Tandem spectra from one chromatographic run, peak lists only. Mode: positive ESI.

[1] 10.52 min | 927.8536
+++ [> 20 %]:
910.7914; 654.5523; 628.5377; 578.5220; 577.5181; 604.5354; 627.5343; 653.5487; 606.5518; 603.5318; 626.5204
++ [5–20 %]:
605.5513; 625.5185; 630.5493; 892.7830; 909.8845; 315.2675; 339.2893

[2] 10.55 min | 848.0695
+++ [> 20 %]:
551.5112; 523.4847; 575.4994; 760.5639; 577.5157; 603.5464; 574.5078; 549.4941; 548.4798; 830.8301; 575.5248; 550.4633
++ [5–20 %]:
549.4742; 550.4847; 184.0667; 576.4868; 576.5206; 547.4804

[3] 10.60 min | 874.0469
+++ [> 20 %]:
576.5044; 600.5051; 856.7499; 578.5148; 856.8481; 575.5069; 574.5825; 577.5144; 599.5014
++ [5–20 %]:
573.4825; 603.5535; 265.2735; 576.6066; 574.5105; 577.4986; 574.5968; 874.0494; 551.5195

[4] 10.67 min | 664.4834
+++ [> 20 %]:
369.3486
++ [5–20 %]:
608.3996; 629.5292; 629.5043; 215.1802; 552.3307; 496.2559; 647.4425; 367.3320; 562.3784
+ [≤ 5 %]:
135.1158; 608.3607; 147.1212; 367.3536; 189.1671; 584.4778; 229.1967; 190.1282

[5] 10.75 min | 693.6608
+++ [> 20 %]:
370.3556; 369.3519
+ [≤ 5 %]:
161.1327; 147.1165; 243.2105

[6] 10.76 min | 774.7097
+++ [> 20 %]:
774.7073; 100.1130
+ [≤ 5 %]:
345.2110; 184.0738; 757.7867; 772.2745; 369.3505; 346.2190; 55.0594; 83.0889

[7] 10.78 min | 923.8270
+++ [> 20 %]:
88.1132
++ [5–20 %]:
88.0771; 89.1166; 579.5327
+ [≤ 5 %]:
863.7911

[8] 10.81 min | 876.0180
+++ [> 20 %]:
602.5219; 576.5057; 578.5208; 577.5164; 575.5027; 601.5183; 858.7668
++ [5–20 %]:
604.5367; 603.5304

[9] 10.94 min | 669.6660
+++ [> 20 %]:
370.3543; 369.3506
+ [≤ 5 %]:
161.1320; 147.1164

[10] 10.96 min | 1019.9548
+++ [> 20 %]:
1019.9467; 369.3502
+ [≤ 5 %]:
937.8169; 737.6921; 651.6124; 731.6726; 161.1329; 243.2115

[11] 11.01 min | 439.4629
+++ [> 20 %]:
88.1136; 439.4584; 352.3602; 352.2136; 422.3367; 102.1277
++ [5–20 %]:
89.1153; 338.2057; 352.1844; 249.1195; 139.0858
+ [≤ 5 %]:
84.0856

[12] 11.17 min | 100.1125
+++ [> 20 %]:
55.0576; 83.0879; 100.1146
+ [≤ 5 %]:
53.0420

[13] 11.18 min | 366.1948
+++ [> 20 %]:
279.0916; 88.1135
++ [5–20 %]:
201.0439; 349.2816; 223.1142
+ [≤ 5 %]:
282.1714; 181.0651; 296.9122; 279.1828; 265.1333; 263.0203

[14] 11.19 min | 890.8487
+++ [> 20 %]:
890.8429; 593.5858; 591.5672; 617.5836
++ [5–20 %]:
589.5490; 603.5292; 645.6124; 575.4977; 873.8187; 619.6031
+ [≤ 5 %]:
673.6315; 873.8682; 547.4632; 565.5499; 808.5829; 605.5596; 369.3427; 647.6260

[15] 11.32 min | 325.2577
+++ [> 20 %]:
88.1132; 325.2593
++ [5–20 %]:
238.1551; 242.1840; 208.1679; 224.1396; 264.9885; 308.2633
+ [≤ 5 %]:
223.1031; 84.0801; 181.0580; 283.1738; 196.1472; 264.9789; 266.1887; 224.1070; 283.1374; 127.0810

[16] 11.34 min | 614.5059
+++ [> 20 %]:
100.1133; 563.3399; 579.3741; 281.0152; 579.5334
++ [5–20 %]:
549.3203; 597.4434; 551.3096; 295.0289; 267.0029; 561.3581; 309.0508; 429.2321; 535.2866; 521.2571; 252.9823; 309.0834; 597.3909

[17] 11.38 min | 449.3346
+++ [> 20 %]:
449.3394; 59.0626
++ [5–20 %]:
350.3390
+ [≤ 5 %]:
102.1280; 366.2209; 88.1124; 366.1711

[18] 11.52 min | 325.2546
+++ [> 20 %]:
88.1132; 325.2574
++ [5–20 %]:
238.1567; 223.1120; 196.1454; 84.0850; 224.1746; 242.1868; 180.1742; 208.1663
+ [≤ 5 %]:
226.1769; 264.9865; 283.1711; 226.1193; 127.0844; 265.9897; 182.1283; 224.0958

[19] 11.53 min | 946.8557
+++ [> 20 %]:
946.8513; 649.5884; 647.5742
++ [5–20 %]:
369.3478
+ [≤ 5 %]:
623.5720

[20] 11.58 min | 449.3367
+++ [> 20 %]:
449.3375; 59.0627
++ [5–20 %]:
350.3423
+ [≤ 5 %]:
102.1305; 366.1718; 366.2144; 88.1138; 283.1465

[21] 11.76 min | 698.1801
+++ [> 20 %]:
638.1562; 698.1776
++ [5–20 %]:
594.1670; 521.1386; 656.1719

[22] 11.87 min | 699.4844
+++ [> 20 %]:
699.4915; 601.5155
++ [5–20 %]:
579.5328
+ [≤ 5 %]:
639.1606; 447.2513; 429.2397; 697.2713; 120.9661

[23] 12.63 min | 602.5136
+++ [> 20 %]:
602.5064; 88.1132
++ [5–20 %]:
88.0773
+ [≤ 5 %]:
537.2610; 525.2129; 417.2592; 542.2457; 555.2590

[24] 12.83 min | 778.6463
+++ [> 20 %]:
778.6528; 743.6179; 473.3275
++ [5–20 %]:
221.0466; 725.6080; 761.6293; 461.2918; 116.1435
+ [≤ 5 %]:
237.0417; 489.3204; 760.6500; 193.0152; 491.3370; 713.5804; 731.5785; 209.0104

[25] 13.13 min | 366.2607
+++ [> 20 %]:
279.0928; 88.1131; 366.2597
++ [5–20 %]:
201.0464
+ [≤ 5 %]:
331.2488; 223.1081; 324.1934

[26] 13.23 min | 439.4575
+++ [> 20 %]:
88.1133; 439.4607; 352.3591
++ [5–20 %]:
102.1290; 352.1984; 352.2308; 338.2045; 422.3502; 356.1915; 269.1584
+ [≤ 5 %]:
421.2390; 338.2327; 357.1490; 89.1156; 100.1124; 116.1458; 84.0835; 398.2936

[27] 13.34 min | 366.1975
+++ [> 20 %]:
279.0927; 88.1132; 366.1989
++ [5–20 %]:
201.0460
+ [≤ 5 %]:
223.1079; 331.2469; 282.1817

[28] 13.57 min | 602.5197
+++ [> 20 %]:
88.1132; 88.0771
++ [5–20 %]:
525.2126
+ [≤ 5 %]:
524.8758

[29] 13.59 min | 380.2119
+++ [> 20 %]:
102.1278; 279.0934
++ [5–20 %]:
88.1140; 301.8752; 363.3123; 297.1534; 201.0434; 297.1758
+ [≤ 5 %]:
320.0029; 195.1241; 100.1137; 279.1874; 259.9373; 363.0949; 363.2892; 285.9458; 143.1554; 279.1428

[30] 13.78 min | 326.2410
+++ [> 20 %]:
88.1129; 326.2457
++ [5–20 %]:
309.2294; 239.1419; 265.9554; 265.9878; 89.1161
+ [≤ 5 %]:
243.1870; 127.0865; 102.1286; 88.0769; 107.9682; 284.1688; 225.1627; 84.0824; 266.9761; 284.1923; 181.0168

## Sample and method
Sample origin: Homo sapiens
Sample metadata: method: reversed-phase LC-MS, positive mode, QTOF; treatment: peak exercise; clinical group: healthy control; material: plasma
Project: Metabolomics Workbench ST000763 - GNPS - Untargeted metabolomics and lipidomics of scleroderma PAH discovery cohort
